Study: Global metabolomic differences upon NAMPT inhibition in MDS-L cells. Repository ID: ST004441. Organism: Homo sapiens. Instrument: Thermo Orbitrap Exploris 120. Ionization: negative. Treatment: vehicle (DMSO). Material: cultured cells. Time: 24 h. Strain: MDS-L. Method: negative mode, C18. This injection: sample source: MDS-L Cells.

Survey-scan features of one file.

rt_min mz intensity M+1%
0.69 438.911 4.2e5 -
0.69 291.007 1.0e7 8
0.69 455.014 7.0e6 -
0.69 282.958 4.8e6 -
0.69 526.988 4.5e6 19
0.69 364.961 3.5e6 8
0.69 608.991 2.8e6 17
0.69 512.972 2.1e6 12
0.69 446.964 2.0e6 11
0.69 584.947 1.6e6 16
0.69 594.975 1.4e6 -
0.69 350.945 1.4e6 -
0.69 432.948 9.8e5 -
0.69 676.978 7.8e5 -
0.69 586.926 7.7e5 -
0.69 378.956 7.6e5 -
0.69 542.962 6.9e5 -
0.69 514.951 6.7e5 -
0.69 605.004 6.3e5 -
0.69 652.934 5.9e5 -
0.69 624.965 5.9e5 -
0.69 436.914 5.7e5 -
0.69 748.953 5.7e5 -
0.69 498.957 5.5e5 -
0.69 164.072 5.0e5 -
0.69 580.960 4.3e5 -
0.69 506.919 4.1e5 -
0.69 296.953 4.0e5 -
0.70 96.970 1.2e7 -
0.70 178.973 5.2e6 -
0.70 268.942 2.0e6 -
0.70 164.957 1.6e6 -
0.70 690.994 1.2e6 24
0.70 666.866 5.0e5 -
0.70 750.950 4.0e5 -
0.70 200.955 1.0e6 -
0.70 772.997 5.1e5 -
0.70 124.002 4.8e5 -
0.71 78.959 1.7e6 -
0.71 80.917 7.5e5 -
0.71 342.895 4.3e5 -
0.71 618.936 4.3e5 -
0.72 700.940 4.2e5 -
0.72 484.978 4.3e5 -
0.72 380.953 4.0e5 -
0.73 78.959 1.9e6 -
0.73 772.914 5.3e5 -
0.73 506.901 4.1e5 -
0.73 584.863 4.0e5 -
0.74 526.905 4.2e5 -
0.74 320.971 8.7e5 -
0.74 610.970 8.1e5 -
0.74 608.908 5.5e5 31
0.75 181.009 1.8e6 -
0.75 690.911 6.7e5 31
0.76 550.949 7.4e5 -
0.76 528.967 1.2e6 -
0.76 402.974 8.0e5 -
0.76 796.958 5.9e5 30
0.77 632.952 1.1e6 23
0.77 714.955 9.5e5 23
0.77 878.961 4.5e5 28
0.78 142.020 4.5e6 -
0.78 306.026 3.3e6 -
0.78 387.026 3.5e7 -
0.78 469.029 2.3e7 -
0.78 715.039 4.3e6 20
0.78 619.020 2.6e6 -
0.78 552.036 2.4e6 -
0.78 701.023 1.5e6 19
0.78 797.041 1.3e6 -
0.78 471.034 7.0e5 -
0.78 783.026 5.6e5 -
0.79 649.009 1.8e6 19
0.79 141.017 1.0e8 -
0.79 305.023 3.5e7 -
0.79 567.006 2.5e6 -
0.79 509.022 2.5e6 14
0.79 345.015 5.9e6 -
0.79 427.019 4.4e6 -
0.79 485.003 2.7e6 14
0.79 634.039 1.5e6 -
0.79 331.000 1.4e6 7
0.79 413.003 1.4e6 -
0.79 113.022 1.2e6 -
0.79 591.025 9.9e5 -
0.79 456.017 8.8e5 -
0.79 470.987 8.5e5 -
0.79 495.006 7.3e5 -
0.79 396.972 7.2e5 -
0.79 442.993 7.1e5 -
0.79 307.027 6.5e5 -
0.79 388.984 6.3e5 -
0.79 780.001 4.8e5 -
0.79 658.000 4.4e5 -
0.79 740.003 4.2e5 -
0.80 697.998 7.0e5 -
0.80 360.989 5.6e5 -
0.80 166.994 5.5e5 -
0.80 778.992 5.2e5 -
